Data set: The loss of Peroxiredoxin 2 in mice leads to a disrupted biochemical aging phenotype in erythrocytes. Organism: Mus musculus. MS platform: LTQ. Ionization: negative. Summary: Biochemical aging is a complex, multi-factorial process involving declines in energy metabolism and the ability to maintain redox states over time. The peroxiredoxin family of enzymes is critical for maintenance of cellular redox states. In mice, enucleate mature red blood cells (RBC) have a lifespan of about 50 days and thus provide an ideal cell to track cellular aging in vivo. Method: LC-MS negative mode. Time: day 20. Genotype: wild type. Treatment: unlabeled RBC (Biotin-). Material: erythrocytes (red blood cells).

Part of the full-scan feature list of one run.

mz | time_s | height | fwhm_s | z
468.4 | 347 | 4.8e3 | 4 | -
641.9 | 347 | 1.2e4 | 2 | -
392.5 | 347 | 1.1e4 | 10 | -
805.4 | 347 | 1.0e4 | 4 | -
460.6 | 347 | 9.2e3 | 8 | -
510.7 | 347 | 7.3e3 | 3 | -
636.9 | 347 | 6.3e3 | 5 | -
871.4 | 347 | 6.1e3 | 19 | -
289.2 | 347 | 5.4e3 | 4 | -
904.2 | 347 | 5.1e3 | 4 | -
686.7 | 347 | 4.2e3 | 6 | -
454.4 | 347 | 4.1e3 | 6 | -
828.1 | 347 | 3.7e3 | 3 | -
699.6 | 347 | 3.5e3 | 3 | -
448.6 | 348 | 9.9e3 | 9 | 1
497.1 | 348 | 7.7e3 | 3 | -
383.4 | 348 | 7.5e3 | 2 | -
542.5 | 348 | 7.2e3 | 2 | -
720.6 | 348 | 7.0e3 | 5 | -
324.6 | 348 | 5.9e3 | 11 | -
659.0 | 348 | 3.4e3 | 4 | -
537.6 | 348 | 1.3e4 | 8 | -
374.1 | 348 | 1.2e4 | 4 | -
651.8 | 348 | 1.1e4 | 6 | -
872.5 | 348 | 8.9e3 | 4 | -
374.7 | 348 | 8.4e3 | 4 | -
371.1 | 348 | 7.2e3 | 5 | -
578.5 | 348 | 7.0e3 | 2 | -
540.6 | 348 | 5.6e3 | 2 | -
795.8 | 348 | 4.8e3 | 4 | -
733.5 | 348 | 4.8e3 | 3 | -
676.6 | 348 | 4.7e3 | 4 | -
155.2 | 348 | 1.2e4 | 19 | -
889.2 | 348 | 9.9e3 | 7 | -
377.1 | 348 | 8.6e3 | 8 | -
723.6 | 348 | 8.5e3 | 8 | -
588.2 | 348 | 7.3e3 | 3 | -
358.8 | 348 | 6.6e3 | 2 | -
466.5 | 348 | 6.3e3 | 3 | -
140.3 | 348 | 5.8e3 | 17 | -
688.9 | 348 | 5.5e3 | 4 | -
920.4 | 348 | 3.7e3 | 2 | -
187.2 | 349 | 1.4e4 | 47 | -
233.3 | 349 | 1.4e4 | 6 | -
696.5 | 349 | 1.0e4 | 2 | -
248.3 | 349 | 9.2e3 | 6 | -
414.6 | 349 | 7.8e3 | 2 | -
884.3 | 349 | 7.0e3 | 10 | -
386.6 | 349 | 4.4e3 | 2 | -
823.6 | 349 | 3.9e3 | 5 | -
653.2 | 349 | 1.1e4 | 3 | -
776.7 | 349 | 5.2e3 | 11 | -
864.7 | 349 | 4.5e3 | 3 | -
845.6 | 350 | 1.5e4 | 9 | -
392.4 | 350 | 1.5e4 | 5 | -
774.7 | 350 | 1.2e4 | 2 | -
425.4 | 350 | 1.0e4 | 2 | -
793.6 | 350 | 9.3e3 | 7 | -
612.9 | 350 | 8.4e3 | 2 | -
694.5 | 350 | 7.0e3 | 9 | -
366.5 | 350 | 6.7e3 | 8 | -
258.3 | 350 | 6.3e3 | 11 | -
826.4 | 350 | 5.7e3 | 9 | 1
224.1 | 350 | 4.7e3 | 3 | -
493.3 | 350 | 4.4e3 | 5 | -
762.9 | 350 | 1.1e4 | 3 | 1
259.1 | 350 | 9.8e3 | 13 | -
848.1 | 350 | 9.3e3 | 4 | -
463.9 | 350 | 7.6e3 | 4 | -
451.4 | 350 | 6.5e3 | 2 | -
706.3 | 350 | 5.4e3 | 2 | -
779.7 | 350 | 4.8e3 | 5 | -
247.1 | 350 | 4.2e3 | 5 | -
652.4 | 351 | 1.5e4 | 2 | -
665.8 | 351 | 1.2e4 | 6 | -
373.6 | 351 | 1.2e4 | 2 | -
506.4 | 351 | 1.1e4 | 5 | -
564.5 | 351 | 1.1e4 | 5 | -
610.5 | 351 | 7.1e3 | 2 | -
395.1 | 351 | 6.5e3 | 5 | -
428.6 | 351 | 6.1e3 | 7 | -
681.9 | 351 | 5.9e3 | 7 | -
637.3 | 351 | 5.8e3 | 4 | -
708.2 | 351 | 3.3e3 | 5 | -
174.2 | 351 | 1.2e4 | 3 | -
181.2 | 351 | 1.0e4 | 18 | -
565.5 | 351 | 8.1e3 | 2 | -
663.9 | 351 | 7.9e3 | 4 | -
296.4 | 351 | 7.9e3 | 12 | -
357.3 | 351 | 7.7e3 | 4 | -
535.9 | 351 | 5.8e3 | 5 | -
361.4 | 351 | 4.7e3 | 8 | -
434.5 | 351 | 4.4e3 | 5 | -
457.5 | 351 | 3.9e3 | 5 | -
654.3 | 351 | 3.7e3 | 4 | -
721.6 | 351 | 1.2e4 | 6 | 1
231.2 | 351 | 8.9e3 | 15 | -
154.2 | 351 | 8.0e3 | 13 | -
818.5 | 351 | 7.8e3 | 4 | -
441.4 | 351 | 7.1e3 | 3 | -
433.4 | 351 | 5.8e3 | 3 | -
715.7 | 351 | 5.7e3 | 14 | -
687.5 | 351 | 5.3e3 | 4 | -
437.5 | 352 | 1.1e4 | 2 | -
820.5 | 352 | 1.1e4 | 3 | -
385.3 | 352 | 7.2e3 | 5 | -
386.4 | 352 | 7.0e3 | 7 | -
802.8 | 352 | 6.9e3 | 4 | -
606.8 | 352 | 6.5e3 | 7 | -
477.5 | 352 | 5.0e3 | 3 | -
440.8 | 352 | 4.4e3 | 3 | -
544.1 | 352 | 2.3e3 | 5 | -
888.4 | 352 | 1.4e4 | 8 | 1
116.2 | 352 | 8.0e3 | 11 | -
837.5 | 352 | 7.7e3 | 7 | -
803.1 | 352 | 6.5e3 | 8 | -
194.1 | 352 | 6.4e3 | 13 | -
407.8 | 352 | 6.3e3 | 2 | -
370.6 | 352 | 6.0e3 | 6 | -
913.6 | 352 | 6.0e3 | 5 | -
238.3 | 352 | 5.2e3 | 22 | -
830.4 | 353 | 1.1e4 | 7 | -
372.1 | 353 | 1.1e4 | 4 | -
207.1 | 353 | 1.1e4 | 21 | -
633.9 | 353 | 9.9e3 | 6 | -
160.2 | 353 | 9.2e3 | 4 | -
632.7 | 353 | 8.0e3 | 23 | -
443.5 | 353 | 7.3e3 | 2 | -
379.4 | 353 | 6.9e3 | 7 | -
402.0 | 353 | 5.2e3 | 3 | -
867.4 | 353 | 4.7e3 | 3 | -
456.4 | 353 | 4.6e3 | 9 | -
362.5 | 353 | 3.9e3 | 6 | -
465.1 | 353 | 8.2e3 | 5 | -
883.9 | 353 | 6.7e3 | 4 | -
358.1 | 353 | 5.8e3 | 4 | -
849.2 | 353 | 5.7e3 | 7 | -
878.0 | 353 | 5.5e3 | 4 | -
677.8 | 353 | 5.3e3 | 7 | -
416.4 | 353 | 5.1e3 | 18 | -
640.7 | 353 | 4.9e3 | 4 | -
426.6 | 353 | 4.6e3 | 4 | -
866.4 | 353 | 4.5e3 | 6 | -
796.5 | 353 | 1.5e4 | 5 | -
870.3 | 353 | 8.0e3 | 3 | -
519.6 | 353 | 7.9e3 | 5 | -
476.6 | 353 | 7.7e3 | 9 | -
126.2 | 353 | 6.6e3 | 3 | -
262.8 | 353 | 5.6e3 | 2 | -
679.6 | 353 | 4.7e3 | 6 | -
855.1 | 353 | 4.3e3 | 2 | -
260.2 | 353 | 3.7e3 | 3 | -
481.4 | 354 | 1.4e4 | 3 | -
524.9 | 354 | 1.3e4 | 2 | -
280.4 | 354 | 1.2e4 | 28 | -
652.5 | 354 | 1.1e4 | 9 | -
863.2 | 354 | 8.7e3 | 9 | 1
482.4 | 354 | 8.4e3 | 2 | -
764.5 | 354 | 6.0e3 | 2 | -
838.5 | 354 | 4.3e3 | 7 | -
669.5 | 354 | 3.8e3 | 3 | -
930.0 | 354 | 7.2e3 | 3 | -
890.1 | 354 | 7.1e3 | 7 | -
422.4 | 354 | 5.8e3 | 2 | -
554.4 | 354 | 5.4e3 | 4 | -
943.4 | 354 | 5.1e3 | 3 | -
701.7 | 354 | 4.8e3 | 12 | -
825.6 | 354 | 4.0e3 | 3 | -
440.3 | 354 | 3.9e3 | 3 | -
201.2 | 355 | 1.1e4 | 23 | -
457.4 | 355 | 6.8e3 | 3 | -
462.4 | 355 | 1.4e4 | 3 | -
666.5 | 355 | 1.1e4 | 3 | -
667.5 | 355 | 8.8e3 | 3 | -
170.2 | 355 | 8.5e3 | 5 | -
878.6 | 355 | 7.6e3 | 2 | -
775.6 | 355 | 6.7e3 | 13 | -
240.2 | 355 | 6.0e3 | 7 | -
196.1 | 355 | 5.5e3 | 7 | -
497.7 | 355 | 4.7e3 | 4 | -
702.8 | 355 | 4.3e3 | 3 | -
676.8 | 355 | 2.8e3 | 4 | -
120.1 | 355 | 1.2e4 | 18 | -
336.5 | 355 | 8.4e3 | 5 | -
130.2 | 355 | 7.0e3 | 16 | -
797.6 | 355 | 6.7e3 | 5 | -
637.6 | 355 | 5.6e3 | 3 | -
371.3 | 355 | 5.4e3 | 5 | -
595.5 | 355 | 5.2e3 | 5 | -
884.4 | 355 | 4.0e3 | 2 | -
907.1 | 355 | 3.9e3 | 4 | -
744.5 | 355 | 2.9e3 | 4 | -
672.7 | 355 | 2.7e3 | 2 | -
475.2 | 356 | 1.6e4 | 4 | -
250.3 | 356 | 1.5e4 | 6 | -
402.7 | 356 | 1.0e4 | 3 | -
714.6 | 356 | 8.2e3 | 10 | -
709.4 | 356 | 6.8e3 | 12 | -
794.7 | 356 | 6.7e3 | 4 | -
387.1 | 356 | 6.2e3 | 4 | -
805.4 | 356 | 5.9e3 | 5 | -
787.5 | 356 | 5.5e3 | 5 | -
822.4 | 356 | 5.1e3 | 4 | -
304.3 | 356 | 4.9e3 | 11 | -
468.4 | 356 | 4.7e3 | 3 | -
695.7 | 356 | 4.6e3 | 5 | -
505.2 | 356 | 4.3e3 | 6 | -
308.4 | 356 | 3.4e3 | 5 | -
453.5 | 356 | 3.3e3 | 3 | -
321.4 | 356 | 3.1e3 | 3 | -
397.5 | 356 | 1.5e4 | 7 | -
337.4 | 356 | 1.2e4 | 3 | -
147.1 | 356 | 1.2e4 | 20 | -
338.5 | 356 | 8.3e3 | 22 | -
461.3 | 356 | 7.2e3 | 4 | -
438.4 | 356 | 4.9e3 | 8 | -
377.5 | 356 | 4.6e3 | 3 | -
733.6 | 356 | 4.6e3 | 8 | -
711.2 | 356 | 4.0e3 | 3 | -
689.6 | 357 | 8.7e3 | 5 | -
439.4 | 357 | 6.7e3 | 7 | -
204.2 | 357 | 5.7e3 | 5 | -
582.4 | 357 | 5.4e3 | 2 | -
467.5 | 357 | 2.5e3 | 5 | -
367.5 | 357 | 1.4e4 | 7 | -
806.4 | 357 | 1.1e4 | 3 | -
418.5 | 357 | 9.3e3 | 4 | -
343.2 | 357 | 9.0e3 | 2 | -
830.3 | 357 | 8.7e3 | 10 | -
823.6 | 357 | 4.5e3 | 5 | -
383.4 | 357 | 2.9e3 | 5 | -
373.5 | 357 | 1.5e4 | 5 | -
136.2 | 357 | 1.3e4 | 37 | -
606.3 | 357 | 1.1e4 | 2 | 1
262.3 | 357 | 6.8e3 | 10 | -
176.2 | 357 | 6.8e3 | 20 | -
507.5 | 357 | 5.5e3 | 5 | -
824.5 | 357 | 5.3e3 | 9 | -
287.3 | 357 | 4.8e3 | 3 | -
247.2 | 357 | 3.9e3 | 21 | -
787.8 | 357 | 3.6e3 | 3 | -
680.8 | 357 | 3.1e3 | 3 | -
209.1 | 358 | 1.3e4 | 6 | -
889.2 | 358 | 9.3e3 | 16 | -
638.6 | 358 | 7.2e3 | 1 | -
218.2 | 358 | 5.5e3 | 15 | -
674.9 | 358 | 5.1e3 | 3 | -
668.5 | 358 | 5.1e3 | 3 | -
636.7 | 358 | 5.1e3 | 9 | -
342.4 | 358 | 4.5e3 | 3 | -
768.6 | 358 | 3.4e3 | 11 | -
232.2 | 358 | 1.3e4 | 30 | -
401.2 | 358 | 8.8e3 | 5 | -
506.9 | 358 | 7.2e3 | 12 | -
777.6 | 358 | 6.4e3 | 7 | -
633.8 | 358 | 5.5e3 | 5 | -
840.6 | 358 | 5.3e3 | 2 | -
772.9 | 358 | 3.6e3 | 3 | -
413.0 | 359 | 8.2e3 | 7 | -
465.5 | 359 | 7.8e3 | 5 | -
414.9 | 359 | 5.4e3 | 2 | -
566.0 | 359 | 4.2e3 | 4 | -
553.5 | 359 | 3.0e3 | 8 | -
144.2 | 359 | 1.3e4 | 12 | -
882.0 | 359 | 1.2e4 | 9 | -
518.6 | 359 | 1.2e4 | 6 | -
195.2 | 359 | 8.1e3 | 4 | -
392.8 | 359 | 7.2e3 | 4 | -
476.5 | 359 | 7.0e3 | 6 | -
673.7 | 359 | 6.8e3 | 3 | -
439.7 | 359 | 6.4e3 | 4 | -
433.6 | 359 | 6.0e3 | 5 | -
370.9 | 359 | 4.8e3 | 5 | -
738.5 | 359 | 4.5e3 | 3 | -
234.2 | 359 | 3.9e3 | 29 | -
781.5 | 359 | 3.2e3 | 3 | -
848.2 | 360 | 1.3e4 | 15 | -
368.4 | 360 | 9.8e3 | 3 | -
857.2 | 360 | 9.5e3 | 3 | -
202.3 | 360 | 7.9e3 | 7 | -
597.4 | 360 | 5.9e3 | 10 | -
193.2 | 360 | 5.5e3 | 8 | -
305.3 | 360 | 5.3e3 | 10 | -
272.3 | 360 | 5.1e3 | 15 | -
432.5 | 360 | 4.9e3 | 10 | -
339.2 | 360 | 1.5e4 | 3 | -
659.7 | 360 | 1.3e4 | 26 | -
662.7 | 360 | 1.3e4 | 35 | -
400.9 | 360 | 9.7e3 | 7 | -
355.3 | 360 | 8.8e3 | 5 | -
731.5 | 360 | 8.2e3 | 6 | -
427.5 | 360 | 6.3e3 | 7 | -
324.6 | 360 | 6.0e3 | 7 | -
707.1 | 360 | 5.8e3 | 2 | -
693.5 | 360 | 5.4e3 | 5 | -
520.5 | 360 | 5.1e3 | 6 | -
389.1 | 360 | 5.0e3 | 3 | -
780.7 | 360 | 3.5e3 | 3 | -
485.8 | 360 | 1.4e4 | 3 | 1
808.2 | 360 | 1.3e4 | 2 | -
867.2 | 360 | 1.1e4 | 9 | -
351.0 | 360 | 9.8e3 | 4 | -
804.9 | 360 | 8.4e3 | 5 | -
142.3 | 360 | 8.2e3 | 9 | -
384.7 | 360 | 7.5e3 | 4 | -
653.7 | 360 | 7.3e3 | 11 | -
321.6 | 360 | 6.5e3 | 2 | -
246.2 | 360 | 5.9e3 | 2 | -
274.3 | 360 | 5.3e3 | 10 | -
336.5 | 360 | 5.2e3 | 2 | -
678.6 | 360 | 5.0e3 | 8 | -
679.7 | 360 | 4.6e3 | 12 | -
904.7 | 360 | 4.5e3 | 5 | -
894.2 | 360 | 4.2e3 | 5 | 1
639.5 | 361 | 1.1e4 | 3 | 1
474.6 | 361 | 7.7e3 | 7 | -
477.4 | 361 | 7.6e3 | 6 | -
878.7 | 361 | 7.3e3 | 3 | -
610.1 | 361 | 7.0e3 | 5 | -
573.5 | 361 | 6.7e3 | 3 | -
751.6 | 361 | 6.7e3 | 6 | -
292.4 | 361 | 6.0e3 | 5 | -
505.3 | 361 | 5.8e3 | 5 | -
884.4 | 361 | 5.3e3 | 4 | -
690.4 | 361 | 5.2e3 | 8 | -
677.9 | 361 | 4.2e3 | 3 | -
735.4 | 361 | 3.7e3 | 7 | -
828.5 | 361 | 3.6e3 | 3 | -
642.7 | 361 | 3.0e3 | 3 | -
763.5 | 361 | 1.4e4 | 6 | -
197.2 | 361 | 1.1e4 | 10 | -
635.7 | 361 | 1.1e4 | 8 | -
314.3 | 361 | 1.1e4 | 7 | -
356.9 | 361 | 1.1e4 | 7 | -
354.5 | 361 | 9.3e3 | 8 | -
418.4 | 361 | 7.8e3 | 7 | -
512.6 | 361 | 4.9e3 | 7 | -
853.8 | 361 | 4.6e3 | 4 | -
870.3 | 361 | 4.5e3 | 8 | -
869.5 | 361 | 3.8e3 | 3 | -
719.6 | 362 | 1.5e4 | 23 | -
888.8 | 362 | 9.7e3 | 3 | -
398.5 | 362 | 9.4e3 | 4 | -
506.1 | 362 | 8.2e3 | 7 | -
700.6 | 362 | 7.0e3 | 10 | -
323.3 | 362 | 6.0e3 | 11 | -
641.4 | 362 | 5.2e3 | 5 | -
349.3 | 362 | 4.9e3 | 9 | -
855.4 | 362 | 4.4e3 | 4 | -
849.2 | 362 | 4.3e3 | 6 | -
306.4 | 362 | 3.7e3 | 3 | -
335.4 | 362 | 2.8e3 | 6 | -
371.4 | 362 | 1.2e4 | 2 | -
381.4 | 362 | 1.1e4 | 5 | -
210.1 | 362 | 1.0e4 | 37 | -
803.2 | 362 | 7.0e3 | 5 | -
363.3 | 362 | 6.5e3 | 10 | -
464.0 | 362 | 6.1e3 | 3 | -
307.3 | 362 | 5.6e3 | 14 | -
263.2 | 362 | 5.0e3 | 20 | -
696.0 | 362 | 4.8e3 | 4 | -
435.0 | 362 | 3.1e3 | 3 | -
339.5 | 362 | 9.9e3 | 2 | -
805.6 | 362 | 9.3e3 | 3 | -
206.3 | 362 | 7.3e3 | 11 | -
691.0 | 362 | 5.8e3 | 7 | -
684.7 | 362 | 5.1e3 | 4 | -
850.3 | 362 | 3.9e3 | 17 | -
767.5 | 362 | 3.5e3 | 4 | -
793.9 | 363 | 7.1e3 | 4 | -
273.2 | 363 | 5.7e3 | 4 | -
358.3 | 363 | 5.0e3 | 10 | -
726.3 | 363 | 4.9e3 | 3 | -
885.0 | 363 | 4.1e3 | 2 | -
705.6 | 363 | 3.6e3 | 4 | -
451.3 | 363 | 3.6e3 | 2 | -
673.6 | 363 | 3.0e3 | 4 | -
419.5 | 363 | 1.1e4 | 13 | -
610.7 | 363 | 1.1e4 | 7 | -
848.4 | 363 | 7.2e3 | 4 | -
776.7 | 363 | 7.0e3 | 3 | -
841.9 | 363 | 6.8e3 | 5 | -
385.2 | 363 | 4.6e3 | 4 | -
388.7 | 363 | 4.2e3 | 7 | -
383.5 | 363 | 3.6e3 | 6 | -
814.5 | 363 | 2.7e3 | 2 | -
734.4 | 364 | 8.5e3 | 3 | -
452.4 | 364 | 7.1e3 | 6 | -
778.2 | 364 | 6.3e3 | 2 | -
665.2 | 364 | 6.2e3 | 5 | -
266.2 | 364 | 5.7e3 | 2 | -
457.3 | 364 | 5.2e3 | 9 | -
694.5 | 364 | 4.7e3 | 6 | -
428.2 | 364 | 4.7e3 | 5 | -
500.3 | 364 | 3.0e3 | 5 | -
325.4 | 364 | 1.5e4 | 2 | -
652.8 | 364 | 9.6e3 | 4 | -
844.3 | 364 | 9.4e3 | 14 | -
688.7 | 364 | 9.0e3 | 5 | -
421.5 | 364 | 8.9e3 | 2 | -
